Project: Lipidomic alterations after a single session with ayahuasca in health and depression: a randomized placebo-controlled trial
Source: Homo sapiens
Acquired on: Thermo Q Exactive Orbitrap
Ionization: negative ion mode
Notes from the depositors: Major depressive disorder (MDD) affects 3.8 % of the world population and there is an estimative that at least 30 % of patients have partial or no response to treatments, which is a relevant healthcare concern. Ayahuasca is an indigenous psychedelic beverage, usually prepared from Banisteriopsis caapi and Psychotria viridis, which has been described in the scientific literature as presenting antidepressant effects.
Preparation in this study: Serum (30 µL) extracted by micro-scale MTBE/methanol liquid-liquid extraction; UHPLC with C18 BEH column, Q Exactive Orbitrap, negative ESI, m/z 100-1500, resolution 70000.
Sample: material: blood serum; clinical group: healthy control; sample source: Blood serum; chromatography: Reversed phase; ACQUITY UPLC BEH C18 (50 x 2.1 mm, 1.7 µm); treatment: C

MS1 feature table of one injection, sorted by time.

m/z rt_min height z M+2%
640.571 9.37 1.8e5 - -
333.156 9.37 1.2e5 - -
433.317 9.37 1.0e5 - -
563.282 9.38 1.8e5 - -
200.174 9.38 1.7e5 - -
479.374 9.38 1.5e5 - -
327.145 9.38 1.2e5 - -
775.613 9.39 4.6e5 - -
216.920 9.39 1.3e5 - -
291.008 9.39 1.3e5 - -
593.317 9.39 1.0e5 - -
217.014 9.41 4.1e5 - -
803.262 9.41 2.0e5 - -
378.059 9.41 1.6e5 - -
508.481 9.41 1.6e5 - -
173.118 9.41 1.3e5 - -
204.026 9.41 1.2e5 - -
459.260 9.41 9.8e4 - -
148.970 9.41 9.7e4 - -
343.176 9.42 1.8e5 - -
311.901 9.42 1.3e5 - -
169.017 9.42 1.3e5 - -
448.997 9.42 1.3e5 - -
473.384 9.43 2.7e5 - -
412.951 9.43 1.5e5 - -
243.160 9.43 1.3e5 - -
677.291 9.43 1.3e5 - -
301.129 9.43 1.2e5 - -
137.027 9.44 3.8e5 - -
660.345 9.44 1.9e5 - -
387.330 9.45 1.4e5 - -
363.043 9.45 1.2e5 - -
229.108 9.45 1.2e5 - -
407.265 9.45 1.1e5 - -
226.145 9.46 1.3e5 - -
341.196 9.46 9.8e4 - -
132.868 9.47 2.1e5 - -
216.989 9.47 1.9e5 - -
665.583 9.47 1.4e5 - -
215.165 9.47 1.3e5 - -
526.332 9.47 1.3e5 - -
245.103 9.47 1.2e5 - -
509.315 9.47 1.1e5 - -
245.997 9.47 9.9e4 - -
537.389 9.49 1.9e5 - -
361.012 9.49 1.8e5 - -
257.213 9.49 1.0e5 - -
268.902 9.49 1.0e5 - -
411.348 9.49 9.5e4 - -
162.020 9.50 1.7e5 - -
255.124 9.50 1.7e5 - -
465.352 9.50 1.6e5 - -
517.280 9.50 1.4e5 - -
558.302 9.50 1.4e5 - -
651.247 9.50 1.4e5 - -
285.207 9.50 1.3e5 - -
314.915 9.50 1.1e5 - -
141.011 9.51 2.7e5 - -
271.119 9.51 2.0e5 - -
203.983 9.51 1.8e5 - -
173.045 9.51 1.3e5 - -
568.353 9.51 1.3e5 - -
358.946 9.51 1.3e5 - -
287.912 9.51 1.2e5 - -
294.179 9.51 1.2e5 - -
482.298 9.51 8.9e4 - -
741.297 9.52 3.0e5 - -
512.327 9.52 1.8e5 - -
378.985 9.52 1.3e5 - -
219.999 9.52 1.3e5 - -
269.013 9.52 1.2e5 - -
315.927 9.52 9.9e4 - -
371.208 9.52 9.5e4 - -
920.631 9.54 1.7e5 1 -
112.002 9.54 1.3e5 - -
588.306 9.54 1.2e5 - -
532.982 9.54 1.2e5 - -
516.935 9.54 1.0e5 - -
221.067 9.55 2.0e5 - -
134.865 9.55 1.7e5 - -
871.627 9.55 1.3e5 - -
126.987 9.55 1.1e5 - -
194.989 9.55 1.1e5 - -
182.989 9.55 1.1e5 - -
330.947 9.55 9.0e4 - -
301.981 9.56 1.3e5 - -
173.082 9.56 1.2e5 - -
686.569 9.57 1.8e5 - -
217.087 9.57 1.7e5 - -
667.599 9.57 1.4e5 - -
642.263 9.57 1.4e5 - -
336.952 9.57 1.3e5 - -
141.024 9.57 1.1e5 - -
359.208 9.57 1.0e5 - -
158.989 9.57 9.8e4 - -
239.129 9.59 1.8e5 - -
870.623 9.59 1.8e5 - -
428.915 9.59 1.8e5 - -
267.233 9.59 1.6e5 - -
231.088 9.59 1.1e5 - -
113.061 9.59 1.0e5 - -
206.980 9.59 9.8e4 - -
545.282 9.59 9.8e4 - -
127.076 9.59 8.0e4 - -
465.578 9.60 1.3e5 - -
269.140 9.60 1.0e5 - -
345.192 9.60 9.0e4 - -
149.061 9.60 9.0e4 - -
118.041 9.61 1.1e5 - -
328.959 9.61 1.1e5 - -
448.997 9.61 1.0e5 - -
778.587 9.62 4.0e5 - -
802.264 9.62 2.2e5 - -
681.302 9.62 2.2e5 - -
742.298 9.62 1.8e5 - -
445.244 9.62 1.3e5 - -
159.103 9.62 1.2e5 - -
516.935 9.62 1.2e5 - -
669.257 9.62 8.4e4 - -
298.247 9.63 1.2e5 - -
221.999 9.63 1.1e5 - -
524.983 9.63 1.1e5 - -
209.067 9.63 9.5e4 - -
713.297 9.63 9.4e4 - -
245.997 9.64 1.3e5 - -
311.902 9.64 1.2e5 - -
568.354 9.64 1.1e5 - -
141.092 9.64 1.0e5 - -
403.197 9.64 1.0e5 - -
490.873 9.64 9.8e4 - -
226.145 9.66 1.3e5 - -
249.150 9.66 1.0e5 - -
457.999 9.67 1.6e5 - -
257.103 9.67 1.2e5 - -
278.001 9.67 1.0e5 - -
178.095 9.67 1.0e5 - -
621.002 9.67 9.5e4 - -
199.134 9.68 1.5e5 - -
173.004 9.68 9.4e4 - -
276.943 9.68 7.8e4 - -
441.018 9.69 2.2e5 - -
255.949 9.69 1.4e5 - -
229.045 9.69 1.4e5 - -
378.059 9.69 1.4e5 - -
369.301 9.69 1.2e5 - -
603.306 9.69 1.1e5 - -
690.365 9.69 9.0e4 - -
325.238 9.69 8.5e4 - -
204.994 9.69 7.2e4 - -
433.208 9.71 8.3e4 - -
141.011 9.73 2.5e5 - -
301.202 9.73 1.1e5 - -
387.330 9.73 1.0e5 - -
619.325 9.73 8.4e4 - -
248.080 9.74 1.1e5 - -
285.271 9.74 1.1e5 - -
173.082 9.74 9.6e4 - -
215.129 9.75 1.5e5 - -
264.946 9.75 1.2e5 - -
194.928 9.77 1.4e5 - -
243.160 9.77 1.2e5 - -
486.310 9.77 1.2e5 - -
182.989 9.77 1.0e5 - -
217.017 9.78 1.4e5 - -
389.182 9.78 1.4e5 - -
131.071 9.78 1.1e5 - -
377.004 9.78 9.8e4 - -
779.589 9.79 2.0e5 - -
403.197 9.79 1.4e5 - -
331.176 9.79 1.2e5 - -
433.317 9.79 8.2e4 - -
169.929 9.80 3.8e5 - -
216.918 9.80 2.0e5 - -
375.166 9.80 1.3e5 - -
252.979 9.80 1.2e5 - -
141.024 9.80 1.2e5 - -
659.550 9.81 1.3e5 - -
159.103 9.81 1.2e5 - -
301.981 9.81 1.1e5 - -
346.878 9.81 1.1e5 - -
453.395 9.81 1.1e5 - -
197.963 9.81 1.0e5 - -
353.343 9.83 2.2e5 - -
216.989 9.83 1.7e5 - -
201.077 9.83 1.7e5 - -
209.969 9.83 1.5e5 - -
269.013 9.83 1.4e5 - -
532.981 9.83 9.9e4 - -
603.306 9.84 1.5e5 - -
123.902 9.84 1.5e5 - -
200.174 9.84 1.4e5 - -
333.156 9.84 1.2e5 - -
313.130 9.84 1.0e5 - -
516.935 9.84 1.0e5 - -
169.017 9.84 1.0e5 - -
225.113 9.85 1.3e5 - -
298.247 9.85 1.2e5 - -
512.329 9.85 1.2e5 - -
187.134 9.85 9.9e4 - -
545.015 9.85 9.5e4 - -
228.045 9.86 2.6e5 - -
126.905 9.86 1.5e5 - -
280.974 9.86 1.4e5 - -
345.192 9.86 1.1e5 - -
619.567 9.86 1.1e5 - -
275.027 9.86 7.7e4 - -
227.165 9.87 1.3e5 - -
343.176 9.87 1.2e5 - -
289.130 9.87 1.2e5 - -
156.005 9.87 1.0e5 - -
299.186 9.87 1.0e5 - -
271.192 9.87 9.5e4 - -
637.306 9.89 1.4e5 - -
379.252 9.89 1.4e5 - -
642.264 9.89 1.2e5 - -
393.171 9.89 1.2e5 - -
387.330 9.89 1.2e5 - -
158.989 9.89 1.1e5 - -
204.026 9.89 1.1e5 - -
467.286 9.90 2.3e5 - -
842.583 9.90 1.2e5 - -
711.304 9.90 1.2e5 - -
766.343 9.90 8.5e4 - -
779.590 9.91 1.8e5 - -
341.196 9.91 1.2e5 - -
149.061 9.91 1.2e5 - -
226.145 9.91 1.2e5 - -
264.946 9.91 1.2e5 - -
173.118 9.92 1.5e5 - -
213.016 9.92 1.4e5 - -
140.973 9.92 1.3e5 - -
148.970 9.92 1.3e5 - -
243.160 9.92 1.2e5 - -
526.332 9.92 1.1e5 - -
137.027 9.94 4.3e5 - -
174.992 9.94 1.5e5 - -
192.139 9.94 1.2e5 - -
298.247 9.94 1.2e5 - -
186.114 9.94 1.2e5 - -
475.254 9.95 1.5e5 - -
268.902 9.95 1.4e5 - -
146.969 9.95 9.5e4 - -
312.899 9.95 9.5e4 - -
584.384 9.96 1.8e5 - -
178.095 9.96 1.2e5 - -
113.061 9.96 1.2e5 - -
202.029 9.97 2.8e5 - -
279.039 9.97 1.5e5 - -
217.017 9.97 1.5e5 - -
379.252 9.98 1.5e5 - -
216.989 9.98 1.4e5 - -
252.979 9.98 1.4e5 - -
287.912 9.98 1.1e5 - -
653.583 10.00 2.2e5 - -
478.986 10.00 1.3e5 - -
178.124 10.00 1.3e5 - -
241.181 10.00 1.2e5 - -
634.328 10.00 1.1e5 - -
469.312 10.00 1.1e5 - -
664.381 10.01 2.0e5 - -
194.989 10.01 1.0e5 - -
681.302 10.02 2.7e5 - -
677.608 10.02 2.2e5 - -
686.569 10.02 2.1e5 - -
271.228 10.02 1.9e5 - -
711.305 10.02 1.5e5 - -
713.299 10.02 1.5e5 - -
369.301 10.02 1.5e5 - -
407.282 10.02 1.4e5 - -
327.145 10.02 1.2e5 - -
172.142 10.03 2.1e5 - -
346.879 10.03 1.2e5 - -
465.576 10.03 1.1e5 - -
173.082 10.03 1.0e5 - -
347.171 10.03 9.6e4 - -
364.889 10.04 1.8e5 - -
217.108 10.04 1.4e5 - -
229.108 10.04 1.2e5 - -
127.040 10.06 1.3e5 - -
259.155 10.07 1.4e5 - -
659.550 10.07 1.3e5 - -
182.989 10.07 1.2e5 - -
239.129 10.08 1.7e5 - -
586.332 10.09 2.7e5 - -
562.289 10.09 1.6e5 - -
200.174 10.09 1.2e5 - -
671.295 10.11 3.8e5 - -
313.165 10.11 2.4e5 - -
550.528 10.11 2.3e5 - -
621.582 10.11 2.2e5 - -
509.316 10.11 2.0e5 - -
345.228 10.11 1.4e5 - -
447.334 10.12 4.5e5 - -
355.011 10.12 4.2e5 - -
401.218 10.12 2.2e5 - -
241.145 10.12 2.2e5 - -
357.192 10.12 1.9e5 - -
287.045 10.12 1.9e5 - -
178.124 10.12 1.6e5 - -
619.567 10.12 1.0e5 - -
802.265 10.13 4.5e5 - -
778.588 10.13 3.0e5 - -
373.187 10.13 2.7e5 - -
202.030 10.13 2.5e5 - -
389.182 10.13 2.3e5 - -
431.030 10.13 2.3e5 - -
301.078 10.13 2.2e5 - -
301.166 10.13 2.0e5 - -
146.025 10.13 1.9e5 - -
461.240 10.13 1.9e5 - -
363.043 10.13 1.9e5 - -
537.292 10.13 1.8e5 - -
681.302 10.13 1.7e5 - -
245.103 10.13 1.7e5 - -
561.326 10.14 3.2e5 - -
804.262 10.14 2.9e5 - -
619.350 10.14 1.8e5 - -
713.301 10.14 1.7e5 - -
665.583 10.14 1.6e5 - -
762.599 10.14 1.6e5 - -
490.251 10.14 1.5e5 - -
227.129 10.14 1.4e5 - -
285.207 10.14 1.4e5 - -
380.033 10.15 3.8e5 - -
473.281 10.15 1.7e5 - -
317.197 10.15 1.7e5 - -
345.156 10.15 1.6e5 - -
203.983 10.15 1.6e5 - -
173.082 10.15 1.6e5 - -
538.306 10.15 1.6e5 - -
375.203 10.15 1.4e5 - -
243.160 10.15 1.2e5 - -
485.307 10.17 4.4e5 - -
318.036 10.17 3.8e5 - -
319.034 10.17 3.0e5 - -
415.234 10.17 2.3e5 - -
551.363 10.17 1.8e5 - -
471.281 10.17 1.7e5 - -
331.177 10.17 1.6e5 - -
112.002 10.17 1.2e5 - -
126.905 10.17 1.1e5 - -
409.405 10.18 3.2e5 - -
257.140 10.18 2.1e5 - -
157.051 10.18 1.6e5 - -
347.171 10.18 1.6e5 - -
141.024 10.18 1.2e5 - -
377.004 10.19 1.9e5 - -
441.018 10.19 1.8e5 - -
354.014 10.19 1.4e5 - -
215.129 10.19 1.4e5 - -
484.313 10.20 4.5e5 - -
217.014 10.20 3.8e5 - -
301.981 10.20 2.2e5 - -
486.310 10.20 2.0e5 - -
211.134 10.20 1.7e5 - -
283.192 10.20 1.5e5 - -
510.355 10.21 3.9e5 - -
537.313 10.21 2.5e5 - -
300.263 10.21 1.8e5 - -
507.478 10.23 2.0e5 - -
113.061 10.23 1.9e5 - -
180.067 10.23 1.5e5 - -
501.417 10.24 3.2e5 - -
389.077 10.24 3.1e5 - -
169.929 10.24 2.1e5 - -
209.934 10.24 1.6e5 - -
925.629 10.24 1.2e5 - -
141.011 10.25 3.2e5 - -
213.026 10.25 3.2e5 - -
449.098 10.25 2.6e5 - -
465.431 10.25 2.1e5 - -
168.020 10.25 2.0e5 - -
415.234 10.25 1.8e5 - -
537.676 10.25 1.5e5 - -
199.134 10.25 1.5e5 - -
200.945 10.26 2.6e5 - -
437.025 10.26 2.2e5 - -
187.098 10.26 1.8e5 - -
469.311 10.27 1.6e5 - -
465.352 10.27 1.4e5 - -
537.304 10.29 4.6e5 - -
423.421 10.29 3.6e5 - -
202.997 10.29 2.4e5 - -
259.155 10.29 1.8e5 - -
300.912 10.29 1.8e5 - -
459.261 10.29 1.7e5 - -
287.912 10.30 3.0e5 - -
686.569 10.30 2.2e5 - -
229.108 10.30 1.7e5 - -
194.928 10.30 1.7e5 - -
465.575 10.30 1.5e5 - -
276.959 10.30 1.4e5 - -
217.014 10.31 4.4e5 - -
141.023 10.31 4.2e5 - -
371.868 10.31 2.6e5 - -
300.081 10.31 2.6e5 - -
403.197 10.31 1.9e5 - -
531.285 10.31 1.8e5 - -
203.983 10.31 1.8e5 - -
241.145 10.31 1.8e5 - -
